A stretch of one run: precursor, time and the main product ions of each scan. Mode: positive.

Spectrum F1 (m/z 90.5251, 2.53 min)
Product m/z | Rel. Int.
----- | -----
79.0147 | 267
87.0041 | 321
88.0231 | 1000

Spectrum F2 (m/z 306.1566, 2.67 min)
Product m/z | Rel. Int.
----- | -----
103.0963 | 170
107.0708 | 133
125.0890 | 100
133.9446 | 18
136.0614 | 579
153.0880 | 100
160.0414 | 122
163.0844 | 111
175.0687 | 92
183.0691 | 89
191.7684 | 63
202.9745 | 66
225.9107 | 100
244.1110 | 81
244.9692 | 33
251.0785 | 122
259.0265 | 85
260.0932 | 192
262.1335 | 122
264.2334 | 114
266.0627 | 140
271.1201 | 18
273.9858 | 125
288.1440 | 218
289.2129 | 55
306.1555 | 1000

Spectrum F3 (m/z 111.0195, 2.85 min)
Product m/z | Rel. Int.
----- | -----
79.0153 | 519
82.0226 | 423
87.0039 | 1000
88.0149 | 596
91.0081 | 365
92.0811 | 548
94.8608 | 231
96.0091 | 404
97.0109 | 394
98.9001 | 558
99.0117 | 394
100.0100 | 586
100.0285 | 87
100.9494 | 289
101.0113 | 327
101.1253 | 298
105.0090 | 250
106.0282 | 279
109.0342 | 461
109.1009 | 77

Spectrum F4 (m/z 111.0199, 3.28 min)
Product m/z | Rel. Int.
----- | -----
79.0163 | 230
87.0024 | 125
88.0040 | 125
88.0208 | 188
90.0056 | 148
92.9457 | 125
94.9752 | 254
96.0082 | 410
96.9503 | 160
97.0100 | 141
98.0113 | 262
99.0146 | 1000
99.0624 | 82
100.0109 | 176
100.0465 | 82
102.0332 | 121
106.0155 | 180
108.8851 | 55
109.0137 | 133

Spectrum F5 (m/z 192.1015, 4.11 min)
Product m/z | Rel. Int.
----- | -----
94.9848 | 46
113.9746 | 46
119.0937 | 312
133.9286 | 248
138.0559 | 349
156.1415 | 587
161.0569 | 266
179.0055 | 376
192.1017 | 1000

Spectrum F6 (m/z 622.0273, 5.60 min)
Product m/z | Rel. Int.
----- | -----
184.1467 | 239
186.1216 | 282
212.9173 | 491
236.9719 | 196
245.9440 | 178
246.9147 | 221
268.0022 | 178
305.2438 | 184
320.1686 | 209
329.9587 | 251
331.9409 | 184
337.0977 | 203
393.9681 | 178
403.2562 | 239
411.9996 | 239
417.9822 | 221
437.1853 | 227
437.2157 | 190
458.2245 | 190
476.0064 | 331
476.9829 | 227
493.2740 | 209
542.1854 | 251
558.0553 | 331
562.2389 | 215
569.6796 | 184
620.3376 | 196
622.0215 | 1000

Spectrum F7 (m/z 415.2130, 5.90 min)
Product m/z | Rel. Int.
----- | -----
98.9754 | 175
106.0693 | 150
107.8543 | 158
113.0575 | 358
119.0855 | 692
120.0809 | 142
133.0643 | 1000
134.8785 | 183
142.9370 | 162
151.0776 | 183
179.1068 | 129
183.0668 | 129
230.9388 | 142
235.0970 | 129
247.1686 | 121
255.0423 | 137
263.1238 | 117
281.1404 | 358
282.1402 | 288
311.8879 | 162
314.1675 | 117
344.1999 | 117
353.1177 | 117
353.9364 | 146
355.2244 | 129
362.1193 | 162
387.0411 | 129
391.1987 | 150

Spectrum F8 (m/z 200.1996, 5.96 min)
Product m/z | Rel. Int.
----- | -----
101.9426 | 168
114.9531 | 406
124.9511 | 307
128.1024 | 297
160.9457 | 238
163.1478 | 248
171.9858 | 267
174.0100 | 366
176.9865 | 337
183.1481 | 1000
184.0119 | 277
190.1143 | 436
200.2020 | 931

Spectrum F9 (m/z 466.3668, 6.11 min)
Product m/z | Rel. Int.
----- | -----
101.0633 | 100
110.1064 | 116
150.0649 | 300
165.0865 | 113
168.0779 | 916
169.0789 | 168
185.0656 | 132
232.1306 | 103
244.9539 | 90
261.8955 | 94
270.9861 | 71
280.1852 | 158
328.0875 | 129
339.7503 | 103
361.8692 | 119
374.1819 | 65
407.1796 | 84
419.1872 | 106
425.2585 | 71
426.1693 | 74
426.2390 | 77
447.0199 | 126
448.3465 | 152
448.3914 | 87
450.3472 | 77
455.7984 | 116
464.2037 | 87
466.3669 | 1000

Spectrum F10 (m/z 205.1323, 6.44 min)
Product m/z | Rel. Int.
----- | -----
162.0965 | 277
166.0917 | 283
177.0214 | 164
178.1174 | 277
178.1369 | 164
185.9893 | 113
189.0798 | 94
195.9797 | 31
205.1318 | 1000

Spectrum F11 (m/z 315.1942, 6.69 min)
Product m/z | Rel. Int.
----- | -----
121.0699 | 204
125.0935 | 156
140.9374 | 27
162.9067 | 86
165.0915 | 237
191.0945 | 263
204.2570 | 27
210.9637 | 124
225.9527 | 27
263.9847 | 27
274.8984 | 97
285.1494 | 172
299.2502 | 140
299.9110 | 108
302.3781 | 108
307.7367 | 118
308.9412 | 161
313.1704 | 97
313.3394 | 43
315.1927 | 1000

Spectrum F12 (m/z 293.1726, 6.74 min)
Product m/z | Rel. Int.
----- | -----
157.0227 | 312
177.0850 | 234
189.1319 | 422
191.1829 | 39
192.1381 | 156
197.1228 | 55
219.1047 | 297
238.1159 | 86
238.1589 | 227
240.0744 | 141
244.0341 | 141
251.9748 | 133
259.1520 | 188
268.0228 | 148
273.1184 | 39
277.2182 | 219
293.1711 | 1000

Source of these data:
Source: Porites lobata
MS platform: maXis
Study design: Untargeted positive-mode LC-MS profiling of a marine tide pool community in Hawaii, sampling corals and surrounding sea water. Samples from Montipora capitata, Montipora flabellata and Porites lobata are compared with day and night water blanks.
This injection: method: positive mode LC-MS, maXis
Dataset: Waiopae Positive LCMS profile
Accession: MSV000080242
